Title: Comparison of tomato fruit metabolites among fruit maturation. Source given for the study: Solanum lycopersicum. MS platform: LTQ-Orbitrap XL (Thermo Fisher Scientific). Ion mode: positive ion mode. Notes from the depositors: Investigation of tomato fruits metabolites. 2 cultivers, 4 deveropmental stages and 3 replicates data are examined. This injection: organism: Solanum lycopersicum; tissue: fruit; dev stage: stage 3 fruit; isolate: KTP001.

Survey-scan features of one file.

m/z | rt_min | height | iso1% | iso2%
327.085 | 42.84 | 4.3e4 | - | -
327.095 | 42.90 | 5.9e4 | - | -
235.171 | 42.90 | 4.0e4 | - | -
199.278 | 42.96 | 5.1e4 | - | -
578.390 | 42.99 | 4.4e4 | - | -
199.274 | 43.02 | 6.2e4 | - | -
578.193 | 43.02 | 3.5e4 | - | -
578.056 | 43.11 | 4.5e4 | - | -
578.130 | 43.11 | 4.0e4 | - | -
578.094 | 43.11 | 3.8e4 | - | -
378.044 | 43.17 | 3.9e4 | - | -
578.295 | 43.17 | 3.7e4 | - | -
235.184 | 43.20 | 6.6e4 | - | -
327.125 | 43.20 | 6.5e4 | - | -
302.305 | 43.23 | 1.5e5 | 17 | -
578.378 | 43.23 | 4.6e4 | - | -
199.270 | 43.29 | 5.7e4 | - | -
235.176 | 43.32 | 6.3e4 | - | -
578.089 | 43.32 | 4.2e4 | - | -
235.189 | 43.41 | 3.3e4 | - | -
578.277 | 43.44 | 4.1e4 | - | -
327.127 | 43.47 | 4.7e4 | - | -
518.324 | 43.47 | 3.6e4 | 35 | -
578.108 | 43.51 | 3.3e4 | - | -
578.187 | 43.54 | 4.0e4 | - | -
327.131 | 43.57 | 5.5e4 | - | -
199.275 | 43.69 | 6.3e4 | - | -
327.121 | 43.69 | 5.3e4 | - | -
578.328 | 43.72 | 3.3e4 | - | -
578.365 | 43.84 | 4.5e4 | - | -
327.115 | 43.84 | 4.4e4 | - | -
578.310 | 43.84 | 3.8e4 | - | -
352.321 | 43.87 | 4.0e4 | - | -
199.277 | 43.90 | 6.2e4 | - | -
235.175 | 43.93 | 6.7e4 | - | -
235.177 | 43.96 | 5.7e4 | - | -
235.184 | 43.99 | 9.0e4 | - | -
199.268 | 44.08 | 4.9e4 | - | -
111.044 | 44.11 | 3.8e4 | - | -
199.271 | 44.14 | 6.1e4 | - | -
130.008 | 44.17 | 4.7e4 | - | -
110.020 | 44.17 | 3.3e4 | - | -
327.126 | 44.20 | 4.9e4 | - | -
478.293 | 44.26 | 7.6e4 | 27 | -
578.511 | 44.26 | 3.4e4 | - | -
199.275 | 44.29 | 5.8e4 | - | -
200.201 | 44.29 | 3.4e4 | - | -
280.263 | 44.35 | 9.9e4 | 19 | -
578.192 | 44.35 | 3.4e4 | - | -
578.608 | 44.38 | 3.9e4 | - | -
199.272 | 44.42 | 5.9e4 | - | -
578.470 | 44.45 | 4.0e4 | - | -
578.449 | 44.48 | 3.3e4 | - | -
199.273 | 44.51 | 5.6e4 | - | -
199.275 | 44.60 | 5.5e4 | - | -
130.526 | 44.60 | 4.1e4 | - | -
327.105 | 44.63 | 4.0e4 | - | -
235.177 | 44.69 | 6.1e4 | - | -
578.292 | 44.81 | 3.9e4 | - | -
127.039 | 44.84 | 1.8e5 | - | -
199.276 | 44.84 | 8.6e4 | - | -
327.108 | 44.84 | 6.6e4 | - | -
190.060 | 44.84 | 3.9e4 | - | -
198.478 | 44.84 | 3.8e4 | - | -
190.048 | 44.84 | 3.7e4 | - | -
190.062 | 44.84 | 3.5e4 | - | -
190.061 | 44.84 | 3.4e4 | - | -
327.114 | 44.90 | 5.4e4 | - | -
578.220 | 44.90 | 3.9e4 | - | -
235.184 | 44.93 | 9.2e4 | - | -
327.103 | 44.93 | 4.1e4 | - | -
199.278 | 45.02 | 5.4e4 | - | -
478.293 | 45.08 | 6.8e4 | 30 | -
578.448 | 45.08 | 3.4e4 | - | -
235.176 | 45.23 | 6.6e4 | - | -
235.187 | 45.23 | 4.1e4 | - | -
327.126 | 45.26 | 6.5e4 | - | -
199.276 | 45.26 | 6.3e4 | - | -
578.226 | 45.26 | 3.8e4 | - | -
520.340 | 45.38 | 1.1e5 | - | -
280.263 | 45.44 | 1.5e5 | 20 | -
307.990 | 45.44 | 4.0e4 | - | -
578.002 | 45.44 | 3.4e4 | - | -
378.044 | 45.53 | 3.4e4 | - | -
190.053 | 45.53 | 3.3e4 | - | -
578.088 | 45.56 | 5.5e4 | - | -
130.526 | 45.56 | 4.1e4 | - | -
578.115 | 45.56 | 3.8e4 | - | -
235.186 | 45.56 | 3.6e4 | - | -
327.118 | 45.59 | 5.1e4 | - | -
199.272 | 45.62 | 6.2e4 | - | -
578.020 | 45.62 | 3.5e4 | - | -
578.285 | 45.71 | 3.8e4 | - | -
126.055 | 45.77 | 1.1e5 | - | -
327.100 | 45.83 | 4.3e4 | - | -
280.263 | 45.86 | 2.7e5 | - | -
578.029 | 45.93 | 3.3e4 | - | -
327.109 | 45.99 | 5.0e4 | - | -
281.267 | 46.02 | 6.1e4 | - | -
327.120 | 46.02 | 4.0e4 | - | -
